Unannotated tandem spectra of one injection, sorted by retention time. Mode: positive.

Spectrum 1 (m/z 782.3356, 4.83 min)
| m/z | rel. int. |
|---|---|
| 179.0148 | 482 |
| 222.0696 | 552 |
| 227.1223 | 576 |
| 272.1248 | 611 |
| 324.0736 | 505 |
| 354.1663 | 493 |
| 426.2621 | 493 |
| 505.3258 | 705 |
| 516.3330 | 517 |
| 519.2220 | 529 |
| 519.6760 | 517 |
| 534.1995 | 517 |
| 547.5997 | 529 |
| 560.2374 | 482 |
| 586.9962 | 529 |
| 604.2903 | 999 |
| 634.8771 | 482 |
| 645.0626 | 493 |
| 653.8525 | 646 |
| 657.1647 | 552 |
| 689.8943 | 611 |
| 693.2651 | 493 |
| 695.1371 | 482 |
| 699.9573 | 529 |
| 706.0365 | 529 |
| 719.1486 | 493 |
| 725.0173 | 505 |
| 780.3019 | 505 |

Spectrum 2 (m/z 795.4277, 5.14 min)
| m/z | rel. int. |
|---|---|
| 95.0521 | 195 |
| 134.0948 | 333 |
| 145.0882 | 214 |
| 299.1997 | 199 |
| 301.1687 | 203 |
| 306.1664 | 195 |
| 389.2374 | 191 |
| 406.2192 | 785 |
| 525.2807 | 210 |
| 546.3568 | 199 |
| 549.2910 | 999 |
| 550.2944 | 693 |
| 567.3060 | 455 |
| 568.1748 | 226 |
| 568.3054 | 486 |
| 665.3533 | 256 |
| 666.3651 | 375 |
| 682.3641 | 299 |
| 683.3998 | 195 |
| 686.3441 | 195 |
| 734.1760 | 203 |
| 750.4543 | 207 |
| 751.4076 | 318 |
| 752.4328 | 226 |
| 752.8935 | 245 |
| 791.3779 | 226 |
| 792.4879 | 436 |
| 793.4990 | 214 |

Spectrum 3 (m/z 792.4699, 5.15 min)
| m/z | rel. int. |
|---|---|
| 204.1214 | 178 |
| 233.1061 | 164 |
| 267.1540 | 168 |
| 273.1172 | 164 |
| 294.2052 | 157 |
| 295.1512 | 168 |
| 370.9972 | 161 |
| 401.2526 | 212 |
| 406.2191 | 274 |
| 441.9905 | 161 |
| 505.2896 | 339 |
| 526.5085 | 181 |
| 549.2902 | 999 |
| 550.2915 | 414 |
| 550.3603 | 168 |
| 553.7178 | 171 |
| 567.3088 | 322 |
| 572.1573 | 168 |
| 602.3375 | 274 |
| 631.7516 | 178 |
| 646.3305 | 380 |
| 677.1824 | 175 |
| 682.3660 | 599 |
| 683.3706 | 270 |
| 708.9003 | 178 |
| 749.8492 | 192 |
| 751.4232 | 393 |
| 792.4617 | 267 |

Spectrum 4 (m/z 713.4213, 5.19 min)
| m/z | rel. int. |
|---|---|
| 279.0333 | 634 |
| 292.1498 | 554 |
| 313.1745 | 608 |
| 357.1405 | 540 |
| 397.1977 | 540 |
| 399.1794 | 634 |
| 400.2777 | 580 |
| 406.2127 | 824 |
| 431.1701 | 567 |
| 434.2669 | 526 |
| 449.1872 | 824 |
| 502.1230 | 526 |
| 523.1055 | 567 |
| 530.6954 | 526 |
| 549.2270 | 580 |
| 556.8131 | 608 |
| 562.5339 | 500 |
| 589.1003 | 999 |
| 597.1368 | 513 |
| 617.1793 | 824 |
| 620.8685 | 729 |
| 622.4018 | 729 |
| 638.7543 | 554 |
| 639.9622 | 634 |
| 642.3055 | 513 |
| 652.8655 | 594 |
| 709.4780 | 513 |
| 711.2498 | 958 |

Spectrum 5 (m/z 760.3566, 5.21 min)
| m/z | rel. int. |
|---|---|
| 134.0970 | 88 |
| 150.0955 | 94 |
| 161.0600 | 136 |
| 164.1108 | 88 |
| 208.1015 | 92 |
| 211.0692 | 94 |
| 222.1134 | 114 |
| 224.1236 | 108 |
| 232.1382 | 100 |
| 240.1597 | 102 |
| 246.1025 | 177 |
| 251.1155 | 114 |
| 274.1385 | 148 |
| 298.1401 | 102 |
| 312.1713 | 102 |
| 315.2028 | 108 |
| 341.2016 | 108 |
| 487.2414 | 999 |
| 488.2463 | 379 |
| 528.1627 | 92 |
| 551.2872 | 92 |
| 585.4634 | 102 |
| 618.9009 | 94 |
| 639.8561 | 100 |
| 642.7491 | 92 |
| 649.3903 | 106 |
| 722.3006 | 94 |
| 758.4911 | 132 |

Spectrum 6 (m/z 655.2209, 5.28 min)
| m/z | rel. int. |
|---|---|
| 227.1283 | 127 |
| 490.1872 | 134 |
| 495.2379 | 148 |
| 505.2199 | 182 |
| 510.2083 | 154 |
| 519.1900 | 127 |
| 523.1977 | 461 |
| 524.2117 | 238 |
| 525.2033 | 154 |
| 533.2205 | 293 |
| 534.2413 | 150 |
| 539.2330 | 504 |
| 540.2344 | 336 |
| 541.2316 | 163 |
| 551.2240 | 136 |
| 552.2319 | 386 |
| 553.2064 | 538 |
| 554.2195 | 306 |
| 568.2338 | 999 |
| 569.2339 | 468 |
| 570.2252 | 157 |
| 581.2034 | 161 |
| 595.2234 | 163 |
| 596.2225 | 168 |
| 611.2548 | 252 |
| 612.2541 | 132 |
| 634.7770 | 127 |
| 653.2298 | 188 |

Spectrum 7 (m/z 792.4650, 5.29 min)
| m/z | rel. int. |
|---|---|
| 134.0995 | 156 |
| 226.9532 | 188 |
| 229.1575 | 206 |
| 254.1321 | 160 |
| 257.1648 | 167 |
| 288.1651 | 181 |
| 289.1437 | 167 |
| 310.1634 | 217 |
| 406.2170 | 356 |
| 534.1813 | 213 |
| 549.2895 | 999 |
| 550.2896 | 572 |
| 567.2982 | 352 |
| 568.3109 | 331 |
| 569.3069 | 256 |
| 620.3550 | 220 |
| 621.3627 | 167 |
| 634.3959 | 164 |
| 647.3750 | 160 |
| 650.4626 | 167 |
| 682.3694 | 341 |
| 717.3726 | 224 |
| 717.7458 | 171 |
| 737.1747 | 178 |
| 752.4176 | 260 |
| 768.6818 | 171 |
| 789.4250 | 160 |
| 790.4012 | 267 |

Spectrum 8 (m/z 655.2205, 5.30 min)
| m/z | rel. int. |
|---|---|
| 495.2306 | 195 |
| 496.2479 | 115 |
| 497.2105 | 150 |
| 506.2205 | 122 |
| 509.2140 | 180 |
| 510.2298 | 150 |
| 511.2365 | 133 |
| 518.1915 | 112 |
| 523.2029 | 367 |
| 524.2026 | 289 |
| 524.2333 | 322 |
| 525.2145 | 276 |
| 533.2137 | 309 |
| 534.2269 | 284 |
| 535.2049 | 116 |
| 536.2063 | 126 |
| 539.2264 | 410 |
| 540.2363 | 440 |
| 551.2232 | 267 |
| 552.2054 | 156 |
| 553.2043 | 527 |
| 554.2067 | 192 |
| 566.2251 | 119 |
| 568.2267 | 999 |
| 569.2302 | 486 |
| 595.2162 | 255 |
| 596.2244 | 138 |
| 653.2145 | 186 |

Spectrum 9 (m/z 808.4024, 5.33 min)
| m/z | rel. int. |
|---|---|
| 127.1103 | 624 |
| 134.0901 | 611 |
| 158.9644 | 666 |
| 196.9543 | 611 |
| 202.1329 | 777 |
| 203.0025 | 722 |
| 262.1194 | 735 |
| 319.0911 | 763 |
| 357.0728 | 624 |
| 386.2001 | 638 |
| 410.8508 | 624 |
| 466.8803 | 638 |
| 571.3053 | 624 |
| 589.8492 | 611 |
| 600.5606 | 846 |
| 623.1914 | 707 |
| 652.7636 | 611 |
| 654.7687 | 694 |
| 687.1367 | 638 |
| 687.9821 | 638 |
| 693.3994 | 624 |
| 694.1822 | 611 |
| 716.3117 | 777 |
| 717.0950 | 624 |
| 755.6974 | 694 |
| 799.9435 | 791 |
| 805.4657 | 999 |
| 806.4557 | 818 |

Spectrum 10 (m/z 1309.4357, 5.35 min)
| m/z | rel. int. |
|---|---|
| 266.7117 | 62 |
| 269.2498 | 40 |
| 277.1513 | 55 |
| 413.2790 | 41 |
| 525.2669 | 42 |
| 551.2103 | 44 |
| 568.2233 | 80 |
| 569.2208 | 39 |
| 579.2103 | 39 |
| 611.2504 | 53 |
| 612.2299 | 47 |
| 624.6083 | 47 |
| 641.2113 | 56 |
| 644.2539 | 40 |
| 655.2376 | 999 |
| 656.2401 | 483 |
| 657.2468 | 159 |
| 658.2535 | 85 |
| 688.0814 | 47 |
| 796.3843 | 46 |
| 870.0049 | 42 |
| 949.3433 | 48 |
| 1094.8214 | 40 |
| 1117.9186 | 48 |
| 1197.0359 | 42 |
| 1197.1736 | 53 |
| 1205.9146 | 40 |
| 1309.4446 | 70 |

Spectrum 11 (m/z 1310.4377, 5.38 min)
| m/z | rel. int. |
|---|---|
| 250.1310 | 82 |
| 348.3710 | 61 |
| 402.7781 | 65 |
| 475.2213 | 66 |
| 507.0450 | 73 |
| 524.2509 | 92 |
| 562.7319 | 57 |
| 568.2263 | 49 |
| 569.2307 | 120 |
| 627.2780 | 58 |
| 635.5891 | 57 |
| 643.2316 | 76 |
| 652.2704 | 73 |
| 654.2457 | 49 |
| 655.2385 | 999 |
| 655.3441 | 61 |
| 656.2402 | 401 |
| 657.2479 | 375 |
| 658.2770 | 60 |
| 866.2868 | 102 |
| 944.7739 | 78 |
| 1086.3490 | 63 |
| 1110.3649 | 57 |
| 1201.4329 | 84 |
| 1228.1393 | 89 |
| 1229.3184 | 57 |

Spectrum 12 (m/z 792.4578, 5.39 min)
| m/z | rel. int. |
|---|---|
| 114.0905 | 341 |
| 138.0554 | 389 |
| 151.0847 | 349 |
| 405.2143 | 349 |
| 406.2119 | 349 |
| 413.1898 | 349 |
| 432.7004 | 476 |
| 459.8328 | 349 |
| 501.2668 | 373 |
| 512.2120 | 373 |
| 532.2047 | 373 |
| 545.2825 | 380 |
| 547.3433 | 745 |
| 549.2899 | 919 |
| 550.2943 | 999 |
| 564.8254 | 436 |
| 565.3453 | 721 |
| 647.2124 | 428 |
| 661.2063 | 357 |
| 661.3906 | 404 |
| 663.3677 | 380 |
| 682.3826 | 531 |
| 726.1141 | 365 |
| 751.4575 | 380 |
| 772.3771 | 380 |
| 788.3223 | 396 |
| 788.4339 | 587 |
| 789.4627 | 349 |

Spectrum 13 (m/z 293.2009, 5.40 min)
| m/z | rel. int. |
|---|---|
| 114.9467 | 176 |
| 129.0836 | 176 |
| 130.9946 | 206 |
| 147.0776 | 189 |
| 151.1484 | 201 |
| 155.0987 | 151 |
| 158.1224 | 248 |
| 160.1323 | 323 |
| 163.0174 | 189 |
| 166.1144 | 176 |
| 167.1138 | 159 |
| 209.0185 | 256 |
| 216.0984 | 147 |
| 224.1059 | 193 |
| 224.9200 | 210 |
| 226.1754 | 185 |
| 226.9464 | 239 |
| 227.9598 | 155 |
| 232.9246 | 214 |
| 237.9319 | 189 |
| 240.1875 | 176 |
| 256.1730 | 151 |
| 261.1954 | 172 |
| 263.2226 | 147 |
| 279.1164 | 151 |
| 291.1925 | 999 |

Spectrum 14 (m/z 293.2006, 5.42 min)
| m/z | rel. int. |
|---|---|
| 98.0993 | 192 |
| 129.9376 | 179 |
| 158.9595 | 147 |
| 160.1346 | 322 |
| 163.1446 | 208 |
| 167.0264 | 163 |
| 179.9694 | 147 |
| 184.0237 | 171 |
| 187.0002 | 200 |
| 187.0274 | 200 |
| 191.7768 | 208 |
| 197.0242 | 196 |
| 202.2009 | 143 |
| 214.1252 | 163 |
| 215.0307 | 179 |
| 225.1799 | 220 |
| 238.0914 | 183 |
| 238.8539 | 163 |
| 241.1696 | 171 |
| 252.9342 | 196 |
| 258.9104 | 241 |
| 269.0410 | 183 |
| 275.2029 | 171 |
| 278.1730 | 159 |
| 280.1049 | 192 |
| 291.1351 | 200 |
| 291.1927 | 999 |
| 291.2222 | 383 |

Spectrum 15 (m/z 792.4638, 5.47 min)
| m/z | rel. int. |
|---|---|
| 285.0967 | 231 |
| 368.1844 | 223 |
| 388.2141 | 239 |
| 403.2552 | 309 |
| 404.2648 | 258 |
| 414.1847 | 415 |
| 423.1884 | 353 |
| 532.2392 | 999 |
| 533.2531 | 262 |
| 545.2561 | 309 |
| 546.3302 | 223 |
| 547.3337 | 255 |
| 549.2931 | 431 |
| 550.2981 | 219 |
| 564.3414 | 505 |
| 565.3376 | 223 |
| 566.3478 | 282 |
| 567.3080 | 235 |
| 618.3091 | 380 |
| 635.3786 | 219 |
| 647.3494 | 235 |
| 679.3950 | 353 |
| 682.3503 | 298 |
| 683.3544 | 368 |
| 714.9063 | 219 |
| 748.4651 | 302 |
| 751.4360 | 427 |
| 771.3920 | 219 |

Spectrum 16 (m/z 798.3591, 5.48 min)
| m/z | rel. int. |
|---|---|
| 134.0994 | 42 |
| 268.9625 | 42 |
| 271.2129 | 35 |
| 406.2130 | 43 |
| 407.2180 | 34 |
| 407.2924 | 36 |
| 420.2553 | 34 |
| 424.1943 | 41 |
| 475.9160 | 35 |
| 490.2550 | 34 |
| 491.2912 | 35 |
| 532.2365 | 120 |
| 533.2432 | 78 |
| 549.2888 | 110 |
| 550.3026 | 74 |
| 567.2914 | 76 |
| 618.3127 | 103 |
| 619.3181 | 37 |
| 621.3694 | 36 |
| 646.2510 | 37 |
| 664.3692 | 41 |
| 682.3725 | 39 |
| 752.4259 | 52 |
| 794.5042 | 62 |
| 795.4500 | 300 |
| 796.3730 | 999 |
| 796.4506 | 216 |
| 796.5289 | 42 |

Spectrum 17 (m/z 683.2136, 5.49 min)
| m/z | rel. int. |
|---|---|
| 411.7231 | 318 |
| 504.1948 | 380 |
| 518.2028 | 363 |
| 533.1766 | 446 |
| 537.2010 | 787 |
| 538.2264 | 430 |
| 548.2026 | 463 |
| 549.1705 | 519 |
| 553.4138 | 307 |
| 563.1989 | 435 |
| 565.2087 | 999 |
| 566.2104 | 625 |
| 567.1836 | 340 |
| 575.2563 | 340 |
| 575.6621 | 352 |
| 581.2059 | 380 |
| 582.2087 | 564 |
| 583.2229 | 380 |
| 584.2260 | 698 |
| 585.2307 | 469 |
| 593.1968 | 368 |
| 609.2194 | 435 |
| 610.2068 | 424 |
| 639.2515 | 469 |
| 640.2374 | 307 |
| 655.2593 | 357 |
| 666.2281 | 318 |
| 680.7333 | 313 |

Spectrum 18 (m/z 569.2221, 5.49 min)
| m/z | rel. int. |
|---|---|
| 207.0637 | 478 |
| 222.1291 | 371 |
| 227.1374 | 398 |
| 257.0978 | 389 |
| 257.1297 | 398 |
| 315.0548 | 424 |
| 318.1677 | 442 |
| 377.2221 | 451 |
| 416.1855 | 442 |
| 444.2238 | 407 |
| 453.1953 | 416 |
| 455.8855 | 451 |
| 467.2033 | 398 |
| 481.2284 | 380 |
| 495.2477 | 371 |
| 507.1870 | 407 |
| 511.2176 | 442 |
| 525.2131 | 513 |
| 526.2668 | 469 |
| 534.5081 | 433 |
| 537.4801 | 442 |
| 540.2228 | 504 |
| 540.2568 | 371 |
| 543.1056 | 513 |
| 554.2152 | 849 |
| 555.2149 | 999 |
| 556.2172 | 380 |
| 566.2744 | 389 |

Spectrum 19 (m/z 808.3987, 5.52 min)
| m/z | rel. int. |
|---|---|
| 140.1117 | 307 |
| 185.0430 | 359 |
| 261.1924 | 314 |
| 326.1120 | 307 |
| 373.1745 | 435 |
| 408.6675 | 314 |
| 516.6544 | 423 |
| 519.2498 | 295 |
| 556.2452 | 346 |
| 569.2395 | 532 |
| 600.9269 | 314 |
| 606.8645 | 307 |
| 635.0228 | 301 |
| 647.0459 | 404 |
| 657.9560 | 320 |
| 681.7429 | 346 |
| 707.3065 | 352 |
| 712.2377 | 339 |
| 725.9324 | 320 |
| 728.9976 | 301 |
| 730.7075 | 372 |
| 759.0281 | 307 |
| 789.4468 | 397 |
| 805.2838 | 301 |
| 805.4781 | 999 |
| 806.2328 | 333 |
| 806.2871 | 288 |
| 806.4684 | 352 |

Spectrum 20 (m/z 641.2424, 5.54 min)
| m/z | rel. int. |
|---|---|
| 171.1022 | 191 |
| 217.1942 | 191 |
| 224.0765 | 172 |
| 226.9557 | 172 |
| 246.0466 | 222 |
| 293.2101 | 264 |
| 327.0257 | 176 |
| 371.1607 | 999 |
| 406.8872 | 226 |
| 477.2051 | 264 |
| 479.1958 | 210 |
| 494.2364 | 187 |
| 495.2142 | 195 |
| 521.2221 | 260 |
| 548.8024 | 218 |
| 549.2153 | 276 |
| 550.2160 | 210 |
| 566.2197 | 314 |
| 567.2111 | 210 |
| 568.2345 | 501 |
| 569.2393 | 226 |
| 574.7505 | 180 |
| 577.2157 | 256 |
| 596.7823 | 176 |
| 599.7275 | 187 |
| 621.2906 | 253 |
| 639.2424 | 566 |
| 639.3985 | 187 |

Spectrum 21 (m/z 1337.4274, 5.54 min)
| m/z | rel. int. |
|---|---|
| 330.0777 | 68 |
| 550.8605 | 61 |
| 565.2141 | 65 |
| 566.2318 | 63 |
| 568.2417 | 60 |
| 652.2661 | 57 |
| 653.1610 | 67 |
| 653.2621 | 390 |
| 654.2590 | 244 |
| 655.2371 | 999 |
| 655.3304 | 97 |
| 656.2388 | 451 |
| 657.2424 | 129 |
| 657.2927 | 85 |
| 657.5928 | 56 |
| 658.3953 | 53 |
| 666.2166 | 57 |
| 683.2408 | 90 |
| 685.2425 | 68 |
| 686.2415 | 69 |
| 691.1971 | 59 |
| 721.2161 | 57 |
| 1044.5990 | 61 |
| 1080.0817 | 64 |
| 1098.1310 | 63 |
| 1231.0581 | 56 |
| 1293.0192 | 70 |
| 1337.4441 | 85 |

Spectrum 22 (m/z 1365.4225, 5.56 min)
| m/z | rel. int. |
|---|---|
| 133.9935 | 92 |
| 213.9797 | 83 |
| 315.1829 | 90 |
| 407.2004 | 76 |
| 484.9509 | 93 |
| 522.2612 | 67 |
| 609.2413 | 88 |
| 609.2843 | 76 |
| 612.1961 | 67 |
| 635.3440 | 71 |
| 661.4681 | 71 |
| 665.2303 | 90 |
| 668.2010 | 83 |
| 669.2510 | 92 |
| 670.2863 | 90 |
| 683.2333 | 999 |
| 684.2383 | 357 |
| 685.2482 | 76 |
| 686.2459 | 137 |
| 707.2327 | 78 |
| 719.1865 | 71 |
| 721.2642 | 67 |
| 796.3795 | 76 |
| 1014.0646 | 73 |
| 1121.4961 | 73 |
| 1248.9226 | 78 |
| 1271.8511 | 69 |
| 1315.4086 | 71 |

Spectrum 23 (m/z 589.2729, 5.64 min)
| m/z | rel. int. |
|---|---|
| 198.0619 | 512 |
| 199.1333 | 443 |
| 226.9542 | 330 |
| 229.1573 | 374 |
| 293.8668 | 356 |
| 359.8989 | 434 |
| 371.1657 | 347 |
| 378.2235 | 408 |
| 395.1415 | 356 |
| 396.1946 | 382 |
| 422.0768 | 365 |
| 436.1269 | 425 |
| 436.7131 | 382 |
| 441.2322 | 999 |
| 442.2404 | 469 |
| 451.1506 | 339 |
| 456.2888 | 347 |
| 493.6539 | 452 |
| 504.2908 | 347 |
| 512.1219 | 339 |
| 519.0135 | 365 |
| 541.7885 | 339 |
| 550.2626 | 347 |
| 552.8983 | 417 |
| 553.6942 | 356 |
| 571.2719 | 460 |
| 571.3147 | 339 |
| 573.3859 | 347 |

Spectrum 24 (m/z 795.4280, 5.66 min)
| m/z | rel. int. |
|---|---|
| 202.0806 | 248 |
| 239.1767 | 254 |
| 267.1668 | 248 |
| 379.2111 | 270 |
| 400.2615 | 243 |
| 406.2168 | 690 |
| 451.8821 | 243 |
| 494.3129 | 243 |
| 505.3097 | 497 |
| 532.2479 | 270 |
| 549.2917 | 629 |
| 549.3845 | 282 |
| 550.2986 | 519 |
| 551.3061 | 441 |
| 564.3316 | 397 |
| 567.3045 | 756 |
| 568.2982 | 353 |
| 574.8785 | 276 |
| 620.3772 | 392 |
| 664.4394 | 331 |
| 682.3613 | 999 |
| 683.3780 | 348 |
| 684.3568 | 320 |
| 684.5147 | 282 |
| 685.0876 | 248 |
| 751.4683 | 403 |
| 792.4879 | 955 |
| 793.4865 | 657 |

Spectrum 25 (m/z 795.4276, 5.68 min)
| m/z | rel. int. |
|---|---|
| 133.0643 | 222 |
| 227.7436 | 226 |
| 319.1198 | 217 |
| 327.2091 | 200 |
| 331.1451 | 209 |
| 372.2315 | 252 |
| 406.2200 | 291 |
| 407.2283 | 365 |
| 472.0381 | 226 |
| 478.2811 | 230 |
| 483.2122 | 204 |
| 502.3283 | 261 |
| 541.1035 | 204 |
| 546.3503 | 339 |
| 549.2973 | 612 |
| 550.2930 | 326 |
| 550.3558 | 235 |
| 551.3134 | 365 |
| 567.2983 | 295 |
| 567.3419 | 265 |
| 590.7393 | 282 |
| 601.0342 | 200 |
| 682.3630 | 465 |
| 727.1502 | 243 |
| 748.7872 | 226 |
| 751.4280 | 352 |
| 792.4941 | 747 |
| 793.4966 | 999 |

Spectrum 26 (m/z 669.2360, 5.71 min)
| m/z | rel. int. |
|---|---|
| 478.2306 | 79 |
| 495.2412 | 99 |
| 497.2158 | 109 |
| 507.2188 | 89 |
| 509.2177 | 99 |
| 510.2157 | 82 |
| 518.2178 | 91 |
| 523.1981 | 295 |
| 524.2130 | 199 |
| 525.2176 | 150 |
| 526.2181 | 86 |
| 533.2177 | 148 |
| 534.2236 | 121 |
| 535.2173 | 87 |
| 539.2272 | 280 |
| 540.2341 | 255 |
| 541.2437 | 101 |
| 550.2175 | 91 |
| 551.2294 | 318 |
| 552.2369 | 182 |
| 553.2079 | 423 |
| 554.2175 | 174 |
| 556.2256 | 77 |
| 568.2311 | 999 |
| 569.2313 | 314 |
| 570.2402 | 107 |
| 595.2192 | 100 |
| 625.2697 | 93 |

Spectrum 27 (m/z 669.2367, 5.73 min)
| m/z | rel. int. |
|---|---|
| 481.2258 | 69 |
| 495.2363 | 95 |
| 497.2192 | 78 |
| 505.2184 | 75 |
| 507.2318 | 90 |
| 509.2153 | 101 |
| 519.2042 | 88 |
| 523.2000 | 424 |
| 524.1970 | 206 |
| 524.2385 | 166 |
| 525.2116 | 189 |
| 533.2164 | 135 |
| 534.2204 | 99 |
| 536.2039 | 94 |
| 537.2120 | 67 |
| 539.2269 | 492 |
| 540.2330 | 302 |
| 541.2398 | 140 |
| 551.2282 | 475 |
| 552.2307 | 125 |
| 553.2078 | 567 |
| 554.2079 | 197 |
| 568.2304 | 999 |
| 569.2346 | 522 |
| 570.2338 | 76 |
| 580.1927 | 78 |
| 595.2175 | 182 |
| 625.2646 | 113 |

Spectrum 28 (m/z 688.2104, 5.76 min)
| m/z | rel. int. |
|---|---|
| 339.1571 | 97 |
| 507.2401 | 101 |
| 512.1922 | 97 |
| 526.7413 | 115 |
| 529.2220 | 205 |
| 533.2104 | 108 |
| 551.2262 | 999 |
| 552.2378 | 376 |
| 553.2291 | 174 |
| 556.2496 | 102 |
| 568.2260 | 102 |
| 569.2388 | 253 |
| 573.1601 | 108 |
| 573.2148 | 413 |
| 574.2108 | 178 |
| 586.2514 | 120 |
| 589.1970 | 104 |
| 601.2115 | 174 |
| 604.2635 | 101 |
| 624.1707 | 99 |
| 625.2047 | 192 |
| 627.2025 | 102 |
| 629.7117 | 212 |
| 651.2419 | 174 |
| 652.2431 | 234 |
| 664.6809 | 97 |
| 685.3043 | 115 |
| 686.4796 | 108 |

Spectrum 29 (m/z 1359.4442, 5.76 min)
| m/z | rel. int. |
|---|---|
| 162.0152 | 80 |
| 218.1454 | 66 |
| 355.1911 | 63 |
| 363.1687 | 71 |
| 508.1841 | 71 |
| 527.1982 | 64 |
| 551.2276 | 300 |
| 552.2274 | 112 |
| 569.2316 | 69 |
| 573.2110 | 392 |
| 574.2112 | 143 |
| 574.2634 | 92 |
| 601.2115 | 64 |
| 657.1696 | 69 |
| 669.2618 | 177 |
| 670.2574 | 307 |
| 671.2556 | 140 |
| 691.2308 | 999 |
| 692.2365 | 406 |
| 693.2396 | 217 |
| 697.2743 | 71 |
| 708.2084 | 66 |
| 727.2840 | 79 |
| 833.2532 | 71 |
| 883.1927 | 82 |
| 935.5714 | 64 |
| 1069.2825 | 80 |
| 1239.3250 | 64 |

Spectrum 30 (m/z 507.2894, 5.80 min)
| m/z | rel. int. |
|---|---|
| 126.9221 | 539 |
| 133.0851 | 999 |
| 135.0495 | 592 |
| 157.1031 | 539 |
| 161.1072 | 605 |
| 199.1195 | 763 |
| 271.1583 | 710 |
| 277.1451 | 697 |
| 291.2305 | 631 |
| 301.0930 | 697 |
| 334.0127 | 723 |
| 338.9009 | 579 |
| 345.0399 | 644 |
| 351.1744 | 552 |
| 381.1208 | 552 |
| 433.7615 | 552 |
| 441.0458 | 710 |
| 447.3504 | 579 |
| 464.2420 | 618 |
| 467.8069 | 776 |
| 469.5725 | 710 |
| 483.3000 | 644 |
| 489.2161 | 644 |
| 495.6523 | 684 |
| 496.2981 | 644 |
| 498.1266 | 697 |
| 503.3150 | 565 |
| 505.3037 | 934 |

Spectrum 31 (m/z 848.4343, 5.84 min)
| m/z | rel. int. |
|---|---|
| 200.0753 | 257 |
| 394.1541 | 306 |
| 412.1607 | 262 |
| 413.1685 | 262 |
| 444.1920 | 280 |
| 457.8207 | 249 |
| 537.2444 | 648 |
| 578.1283 | 257 |
| 593.2742 | 999 |
| 669.2587 | 622 |
| 670.2618 | 280 |
| 695.3219 | 289 |
| 707.1934 | 382 |
| 708.3377 | 857 |
| 709.3406 | 804 |
| 724.9618 | 262 |
| 748.2003 | 297 |
| 760.8218 | 262 |
| 773.2693 | 311 |
| 781.8759 | 271 |
| 791.3262 | 249 |
| 807.9975 | 973 |
| 808.9995 | 266 |
| 822.3218 | 253 |
| 840.4155 | 306 |
| 844.4579 | 790 |
| 845.4448 | 506 |
| 846.4537 | 351 |

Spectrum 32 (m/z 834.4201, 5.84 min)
| m/z | rel. int. |
|---|---|
| 156.0992 | 193 |
| 174.0566 | 241 |
| 209.1163 | 188 |
| 226.8643 | 210 |
| 234.1038 | 219 |
| 295.0896 | 267 |
| 298.0990 | 193 |
| 325.1170 | 193 |
| 326.1262 | 215 |
| 337.1880 | 210 |
| 436.4013 | 228 |
| 482.1232 | 223 |
| 511.0552 | 263 |
| 511.7753 | 201 |
| 526.2481 | 197 |
| 531.3420 | 206 |
| 601.4243 | 193 |
| 609.2346 | 219 |
| 623.2957 | 184 |
| 680.2997 | 228 |
| 694.1561 | 193 |
| 694.3226 | 999 |
| 695.3201 | 569 |
| 696.3173 | 342 |
| 753.1500 | 210 |
| 776.7255 | 197 |
| 807.9929 | 254 |
| 811.5419 | 188 |

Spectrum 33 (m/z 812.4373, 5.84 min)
| m/z | rel. int. |
|---|---|
| 121.0638 | 140 |
| 182.0625 | 275 |
| 201.1340 | 143 |
| 251.0826 | 157 |
| 256.1893 | 533 |
| 283.1174 | 140 |
| 284.1867 | 160 |
| 331.1470 | 185 |
| 359.1448 | 637 |
| 361.1397 | 152 |
| 444.0389 | 146 |
| 444.1960 | 999 |
| 445.1984 | 519 |
| 452.3564 | 135 |
| 482.2467 | 138 |
| 557.2769 | 152 |
| 559.2767 | 219 |
| 586.8397 | 138 |
| 590.7390 | 152 |
| 599.4492 | 135 |
| 619.1586 | 140 |
| 623.1120 | 174 |
| 623.2958 | 143 |
| 739.8600 | 135 |
| 746.3054 | 138 |
| 794.4586 | 180 |
| 809.4747 | 188 |
| 810.4685 | 174 |

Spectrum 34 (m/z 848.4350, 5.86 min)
| m/z | rel. int. |
|---|---|
| 134.0579 | 152 |
| 134.0948 | 146 |
| 140.1022 | 155 |
| 156.0669 | 155 |
| 159.0899 | 177 |
| 256.9636 | 212 |
| 276.9361 | 159 |
| 295.0793 | 171 |
| 376.1480 | 174 |
| 411.2060 | 146 |
| 412.1659 | 216 |
| 413.1779 | 254 |
| 444.2002 | 212 |
| 468.1630 | 146 |
| 475.7640 | 165 |
| 537.2504 | 457 |
| 581.2659 | 146 |
| 593.2744 | 837 |
| 594.2740 | 390 |
| 595.2732 | 222 |
| 595.3242 | 165 |
| 663.2912 | 168 |
| 708.3366 | 999 |
| 710.3276 | 377 |
| 711.0383 | 146 |
| 725.8142 | 149 |
| 747.7035 | 152 |
| 844.4548 | 184 |

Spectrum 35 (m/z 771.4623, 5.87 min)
| m/z | rel. int. |
|---|---|
| 109.0995 | 709 |
| 117.0711 | 934 |
| 134.1017 | 822 |
| 216.0984 | 822 |
| 226.9573 | 741 |
| 229.1544 | 854 |
| 267.1638 | 773 |
| 279.2128 | 677 |
| 320.1444 | 886 |
| 334.1579 | 741 |
| 339.2305 | 709 |
| 384.9536 | 677 |
| 401.2180 | 677 |
| 441.1457 | 661 |
| 469.3263 | 661 |
| 488.1421 | 773 |
| 507.1932 | 693 |
| 557.4850 | 838 |
| 557.5977 | 934 |
| 560.1903 | 822 |
| 571.2151 | 838 |
| 573.1696 | 919 |
| 602.4303 | 999 |
| 611.7673 | 677 |
| 613.9993 | 773 |
| 624.9766 | 725 |
| 747.7797 | 709 |
| 767.9919 | 806 |

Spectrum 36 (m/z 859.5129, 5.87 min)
| m/z | rel. int. |
|---|---|
| 164.0992 | 635 |
| 178.0521 | 745 |
| 225.0723 | 714 |
| 228.9948 | 825 |
| 235.0732 | 619 |
| 302.0674 | 619 |
| 315.0793 | 967 |
| 316.1047 | 635 |
| 371.1532 | 793 |
| 444.3620 | 650 |
| 501.2626 | 888 |
| 563.7288 | 650 |
| 569.2807 | 745 |
| 585.2567 | 698 |
| 592.0992 | 650 |
| 601.4196 | 841 |
| 604.7872 | 666 |
| 615.1242 | 650 |
| 699.4993 | 666 |
| 735.2483 | 666 |
| 737.6963 | 999 |
| 744.4689 | 650 |
| 748.7379 | 682 |
| 753.3304 | 619 |
| 764.5155 | 714 |
| 817.3982 | 635 |
| 856.4884 | 698 |
| 857.4569 | 666 |

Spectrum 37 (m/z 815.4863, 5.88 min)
| m/z | rel. int. |
|---|---|
| 90.9773 | 356 |
| 111.0457 | 335 |
| 116.0677 | 510 |
| 165.1148 | 440 |
| 196.1370 | 328 |
| 208.0674 | 377 |
| 244.1554 | 335 |
| 278.1334 | 342 |
| 311.2372 | 328 |
| 355.2065 | 405 |
| 360.1401 | 678 |
| 376.2256 | 363 |
| 419.1769 | 461 |
| 444.1937 | 789 |
| 445.1911 | 433 |
| 499.2713 | 503 |
| 517.2792 | 377 |
| 577.2010 | 328 |
| 581.2678 | 328 |
| 584.3177 | 328 |
| 654.2299 | 328 |
| 695.4895 | 349 |
| 712.0789 | 328 |
| 744.4317 | 342 |
| 767.8806 | 398 |
| 794.8976 | 370 |
| 812.4654 | 482 |
| 813.4676 | 999 |

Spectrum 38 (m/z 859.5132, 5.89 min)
| m/z | rel. int. |
|---|---|
| 136.0751 | 505 |
| 172.0747 | 641 |
| 182.0635 | 530 |
| 215.1838 | 567 |
| 327.2274 | 518 |
| 337.0825 | 703 |
| 409.1024 | 604 |
| 444.1989 | 530 |
| 525.1901 | 493 |
| 555.4432 | 604 |
| 564.2210 | 530 |
| 575.1802 | 469 |
| 599.1138 | 469 |
| 609.2698 | 481 |
| 632.0325 | 543 |
| 652.2104 | 690 |
| 665.1334 | 555 |
| 760.0653 | 505 |
| 766.3610 | 567 |
| 792.3465 | 629 |
| 798.3524 | 703 |
| 814.9712 | 555 |
| 819.0330 | 505 |
| 822.3799 | 481 |
| 845.2123 | 592 |
| 851.7169 | 555 |
| 855.5897 | 851 |
| 856.4852 | 999 |

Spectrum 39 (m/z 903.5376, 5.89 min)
| m/z | rel. int. |
|---|---|
| 134.0926 | 796 |
| 217.0975 | 779 |
| 225.0815 | 695 |
| 226.9306 | 695 |
| 332.1820 | 813 |
| 351.1147 | 711 |
| 440.1393 | 610 |
| 460.8712 | 915 |
| 463.2156 | 931 |
| 545.1943 | 593 |
| 551.2951 | 626 |
| 557.1285 | 626 |
| 611.2512 | 695 |
| 612.8859 | 678 |
| 628.0160 | 678 |
| 638.3879 | 830 |
| 641.4340 | 779 |
| 740.3537 | 745 |
| 800.0065 | 999 |
| 800.6371 | 610 |
| 801.0201 | 999 |
| 811.3162 | 626 |
| 816.8757 | 745 |
| 824.5673 | 728 |
| 826.6547 | 643 |
| 827.4675 | 678 |
| 835.3065 | 661 |
| 901.3918 | 813 |

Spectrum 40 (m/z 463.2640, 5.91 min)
| m/z | rel. int. |
|---|---|
| 165.0518 | 607 |
| 166.0890 | 621 |
| 209.1166 | 904 |
| 219.1020 | 621 |
| 230.0835 | 689 |
| 233.0699 | 675 |
| 273.1373 | 648 |
| 278.0968 | 810 |
| 345.0770 | 635 |
| 373.2321 | 689 |
| 380.1464 | 675 |
| 385.1531 | 675 |
| 389.2221 | 810 |
| 390.2039 | 702 |
| 418.2020 | 648 |
| 422.7074 | 769 |
| 424.2035 | 648 |
| 427.6979 | 715 |
| 428.6987 | 675 |
| 441.3302 | 850 |
| 442.1898 | 999 |
| 447.1843 | 810 |
| 449.0443 | 715 |
| 452.2755 | 810 |
| 460.2654 | 621 |
| 460.3970 | 756 |
| 460.7691 | 958 |
| 461.0250 | 661 |

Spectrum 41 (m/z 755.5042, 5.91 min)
| m/z | rel. int. |
|---|---|
| 97.0143 | 999 |
| 220.9501 | 537 |
| 243.9408 | 626 |
| 287.1607 | 656 |
| 316.2325 | 566 |
| 328.1425 | 835 |
| 343.0981 | 597 |
| 371.1548 | 566 |
| 382.1553 | 597 |
| 421.9140 | 566 |
| 439.1253 | 715 |
| 454.2511 | 611 |
| 460.8028 | 566 |
| 465.1667 | 745 |
| 474.2897 | 597 |
| 572.1675 | 582 |
| 639.3236 | 745 |
| 644.7247 | 775 |
| 645.2099 | 671 |
| 648.1808 | 626 |
| 660.7417 | 715 |
| 662.7589 | 626 |
| 674.4874 | 656 |
| 679.1475 | 582 |
| 713.4445 | 626 |
| 741.3830 | 552 |
| 751.4860 | 552 |
| 753.6099 | 611 |

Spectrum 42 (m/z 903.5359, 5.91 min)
| m/z | rel. int. |
|---|---|
| 158.1876 | 590 |
| 211.1853 | 590 |
| 214.0525 | 529 |
| 224.0763 | 566 |
| 226.9426 | 542 |
| 234.1406 | 542 |
| 293.2398 | 433 |
| 371.1507 | 469 |
| 388.2646 | 469 |
| 427.2247 | 529 |
| 559.4327 | 602 |
| 562.3706 | 529 |
| 575.2327 | 529 |
| 577.4449 | 505 |
| 591.4898 | 698 |
| 595.3248 | 469 |
| 661.7294 | 602 |
| 669.2667 | 505 |
| 696.8548 | 481 |
| 739.4929 | 469 |
| 745.3932 | 518 |
| 754.2165 | 542 |
| 758.7051 | 481 |
| 821.7750 | 457 |
| 823.0707 | 602 |
| 826.1454 | 481 |
| 848.9891 | 578 |
| 900.5972 | 999 |

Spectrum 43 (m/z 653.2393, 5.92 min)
| m/z | rel. int. |
|---|---|
| 165.1078 | 354 |
| 280.1451 | 375 |
| 435.0724 | 354 |
| 483.2052 | 493 |
| 495.2310 | 416 |
| 507.2430 | 368 |
| 507.2774 | 396 |
| 511.2628 | 444 |
| 519.2108 | 444 |
| 521.2180 | 382 |
| 523.2170 | 645 |
| 524.2007 | 354 |
| 528.1910 | 458 |
| 534.2263 | 590 |
| 535.2218 | 423 |
| 539.2281 | 472 |
| 543.2032 | 375 |
| 550.2242 | 361 |
| 551.1877 | 361 |
| 556.2263 | 583 |
| 564.2045 | 493 |
| 565.2079 | 999 |
| 568.2304 | 500 |
| 579.2239 | 403 |
| 582.2711 | 361 |
| 595.2542 | 520 |
| 635.2409 | 465 |
| 650.9302 | 382 |

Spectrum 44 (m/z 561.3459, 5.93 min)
| m/z | rel. int. |
|---|---|
| 169.0621 | 54 |
| 205.1379 | 53 |
| 222.0846 | 44 |
| 223.0674 | 40 |
| 244.8648 | 46 |
| 314.1370 | 47 |
| 319.3898 | 49 |
| 334.2440 | 51 |
| 379.7932 | 44 |
| 387.2656 | 95 |
| 387.3121 | 43 |
| 405.2681 | 69 |
| 410.2262 | 40 |
| 416.2958 | 79 |
| 444.2997 | 42 |
| 460.7001 | 44 |
| 462.2918 | 999 |
| 463.2983 | 355 |
| 463.3538 | 42 |
| 464.2981 | 53 |
| 517.3672 | 61 |
| 529.3120 | 76 |
| 530.2328 | 40 |
| 533.8917 | 48 |
| 547.1484 | 40 |
| 550.2626 | 41 |
| 559.3420 | 45 |
| 559.6161 | 54 |

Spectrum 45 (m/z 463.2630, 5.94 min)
| m/z | rel. int. |
|---|---|
| 140.1164 | 861 |
| 177.1160 | 947 |
| 219.1727 | 689 |
| 234.9910 | 947 |
| 238.0887 | 741 |
| 239.0632 | 655 |
| 251.0260 | 758 |
| 297.1722 | 792 |
| 382.1941 | 844 |
| 389.2180 | 775 |
| 389.7208 | 775 |
| 398.2180 | 895 |
| 403.7178 | 671 |
| 416.8354 | 758 |
| 420.1822 | 792 |
| 420.2597 | 930 |
| 426.9860 | 895 |
| 432.6637 | 706 |
| 437.2050 | 999 |
| 439.7885 | 810 |
| 440.7030 | 861 |
| 446.3073 | 723 |
| 452.2874 | 878 |
| 459.7181 | 826 |
| 460.2704 | 741 |
| 460.7676 | 671 |
| 461.0718 | 723 |
| 461.2881 | 723 |

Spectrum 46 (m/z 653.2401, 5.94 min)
| m/z | rel. int. |
|---|---|
| 203.1105 | 368 |
| 273.1898 | 361 |
| 368.2386 | 354 |
| 434.1263 | 458 |
| 489.2004 | 610 |
| 491.2073 | 374 |
| 505.2338 | 493 |
| 508.2097 | 513 |
| 518.2152 | 534 |
| 523.2329 | 694 |
| 533.2115 | 458 |
| 533.4301 | 388 |
| 536.1962 | 458 |
| 539.5493 | 416 |
| 540.2272 | 416 |
| 550.2106 | 458 |
| 551.2346 | 583 |
| 552.2319 | 708 |
| 562.2039 | 361 |
| 564.1990 | 541 |
| 565.1992 | 659 |
| 566.1963 | 451 |
| 579.2236 | 999 |
| 580.2418 | 791 |
| 581.2292 | 756 |
| 593.2620 | 590 |
| 636.2322 | 437 |
| 650.8994 | 402 |

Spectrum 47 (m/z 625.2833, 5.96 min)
| m/z | rel. int. |
|---|---|
| 403.1900 | 141 |
| 421.2358 | 196 |
| 465.2293 | 280 |
| 466.2374 | 265 |
| 477.2631 | 168 |
| 479.2523 | 143 |
| 493.2597 | 196 |
| 494.2681 | 259 |
| 507.2745 | 187 |
| 532.9860 | 118 |
| 536.2533 | 179 |
| 536.2889 | 118 |
| 537.2458 | 187 |
| 538.2552 | 539 |
| 539.2631 | 263 |
| 551.2719 | 212 |
| 552.2654 | 135 |
| 553.2805 | 200 |
| 553.4418 | 116 |
| 554.2816 | 116 |
| 561.3607 | 223 |
| 564.2690 | 126 |
| 579.2977 | 183 |
| 580.2678 | 156 |
| 581.3105 | 999 |
| 582.3127 | 255 |
| 583.3434 | 316 |
| 607.2828 | 156 |

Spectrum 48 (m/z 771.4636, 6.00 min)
| m/z | rel. int. |
|---|---|
| 132.9908 | 593 |
| 147.0752 | 426 |
| 169.0878 | 426 |
| 170.0857 | 468 |
| 244.1209 | 447 |
| 271.2031 | 468 |
| 276.1186 | 426 |
| 277.1846 | 447 |
| 292.0750 | 531 |
| 431.0008 | 478 |
| 463.2194 | 593 |
| 472.6955 | 551 |
| 482.5342 | 500 |
| 493.9195 | 447 |
| 560.8264 | 447 |
| 561.3712 | 489 |
| 594.6251 | 478 |
| 606.7466 | 624 |
| 684.2549 | 728 |
| 694.9115 | 583 |
| 702.3658 | 500 |
| 722.2689 | 437 |
| 725.0369 | 447 |
| 738.9402 | 447 |
| 754.5874 | 541 |
| 755.4734 | 551 |
| 759.4830 | 458 |
| 767.5275 | 999 |

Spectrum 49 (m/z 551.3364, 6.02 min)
| m/z | rel. int. |
|---|---|
| 166.0529 | 694 |
| 175.0980 | 931 |
| 228.2003 | 711 |
| 263.1290 | 711 |
| 326.8815 | 880 |
| 349.1778 | 779 |
| 350.2013 | 999 |
| 353.6549 | 779 |
| 392.1919 | 880 |
| 419.2238 | 694 |
| 432.0964 | 847 |
| 441.2126 | 897 |
| 449.2885 | 694 |
| 460.2129 | 711 |
| 461.1826 | 965 |
| 469.9949 | 779 |
| 475.1261 | 677 |
| 479.2390 | 779 |
| 493.2493 | 694 |
| 502.8145 | 677 |
| 505.2319 | 897 |
| 509.2616 | 948 |
| 519.5081 | 694 |
| 521.2532 | 745 |
| 523.2741 | 897 |
| 526.9927 | 830 |
| 529.7651 | 796 |
| 536.5343 | 677 |

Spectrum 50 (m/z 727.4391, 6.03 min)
| m/z | rel. int. |
|---|---|
| 131.0721 | 403 |
| 155.0417 | 554 |
| 155.0665 | 395 |
| 163.1089 | 378 |
| 246.1089 | 386 |
| 287.1512 | 428 |
| 291.1234 | 395 |
| 291.2015 | 478 |
| 548.4616 | 428 |
| 569.1550 | 495 |
| 570.8108 | 420 |
| 592.3047 | 520 |
| 633.0179 | 470 |
| 635.7047 | 403 |
| 641.3434 | 999 |
| 642.3542 | 730 |
| 653.1147 | 445 |
| 656.3709 | 563 |
| 675.8934 | 386 |
| 692.6258 | 428 |
| 712.2958 | 386 |
| 715.9923 | 453 |
| 719.5009 | 403 |
| 723.5045 | 436 |
| 724.5085 | 680 |
| 724.6940 | 420 |
| 724.7314 | 411 |
| 724.7744 | 529 |

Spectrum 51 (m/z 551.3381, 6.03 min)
| m/z | rel. int. |
|---|---|
| 141.0532 | 645 |
| 156.0967 | 790 |
| 169.1008 | 774 |
| 204.0986 | 806 |
| 215.0872 | 709 |
| 251.1331 | 757 |
| 265.1409 | 709 |
| 287.1537 | 709 |
| 307.1597 | 757 |
| 341.1430 | 790 |
| 348.8877 | 790 |
| 353.4379 | 645 |
| 366.1599 | 935 |
| 371.1582 | 677 |
| 428.9373 | 999 |
| 434.2462 | 774 |
| 451.2438 | 661 |
| 452.8518 | 774 |
| 463.2151 | 983 |
| 478.1503 | 854 |
| 500.7325 | 822 |
| 506.0956 | 790 |
| 520.3295 | 709 |
| 526.9905 | 661 |
| 534.2363 | 709 |
| 535.3179 | 757 |
| 541.7516 | 790 |
| 541.8165 | 790 |

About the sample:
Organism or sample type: Cyanobacteria
Acquired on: maXis
Preparation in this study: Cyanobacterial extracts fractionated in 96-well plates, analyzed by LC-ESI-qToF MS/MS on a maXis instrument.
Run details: method: LC-ESI-qToF MS/MS, maXis
Project: Cyanobacteria
